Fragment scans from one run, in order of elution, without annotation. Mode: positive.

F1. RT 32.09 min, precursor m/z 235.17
mass	57.0711	68.9346	112.0742	128.9545	144.9935	179.1078	235.1700
rel. int.	2.3	2.2	3.8	28.0	16.1	3.3	100.0

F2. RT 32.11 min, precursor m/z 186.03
mass	88.0225	121.0082	163.0188	181.0293
rel. int.	25.6	4.5	91.9	100.0

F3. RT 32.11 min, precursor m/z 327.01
mass	98.9850	174.9931	251.0008
rel. int.	100.0	57.8	18.2

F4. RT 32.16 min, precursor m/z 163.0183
mass	105.0343	121.0080	136.9505	142.1673	163.0187
rel. int.	52.2	9.6	5.9	5.3	100.0

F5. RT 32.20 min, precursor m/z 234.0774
mass	88.0228	112.0744	128.9544	144.9938	205.1242	234.0778
rel. int.	6.0	33.4	38.9	84.4	5.6	100.0

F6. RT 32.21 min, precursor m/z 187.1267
mass	83.0865	88.0225	128.9543	163.0188	164.0222	181.0293	182.0330	187.1273
rel. int.	14.3	100.0	6.5	37.7	7.1	36.9	4.2	96.5

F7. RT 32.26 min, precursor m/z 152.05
mass	58.0663	59.0741	96.8639	125.9777	152.0479
rel. int.	12.3	20.0	0.9	0.9	100.0

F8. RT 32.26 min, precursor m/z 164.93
mass	62.9827	108.8758	119.0198	124.0245	137.0300	142.0355	143.0374	160.0464	164.9306
rel. int.	19.5	4.5	26.0	5.4	5.0	100.0	6.6	24.7	92.7

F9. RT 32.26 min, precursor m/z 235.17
mass	57.0710	112.0741	128.9540	144.9940	179.1074	235.1703
rel. int.	2.8	4.6	27.9	18.3	4.7	100.0

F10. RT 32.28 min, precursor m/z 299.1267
mass	130.9390	187.0019	243.0650	272.8246	286.9764
rel. int.	50.7	100.0	23.9	6.5	5.9

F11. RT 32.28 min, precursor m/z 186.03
mass	88.0225	163.0187	181.0294
rel. int.	25.2	94.6	100.0

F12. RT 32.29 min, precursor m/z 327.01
mass	98.9851	174.9928	251.0009
rel. int.	100.0	41.9	13.5

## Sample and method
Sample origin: Mesorhizobium_sp
Instrument: Q Exactive
Preparation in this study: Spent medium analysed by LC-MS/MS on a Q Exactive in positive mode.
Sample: treatment: bacterial isolate incubation in plant exudates; material: spent medium; method: Q Exactive, positive mode, LC-MS/MS; strain: URHA0056
Title: Avena isolates exudates uptake
Tags: Avena, isolates, exudates, uptake
Repository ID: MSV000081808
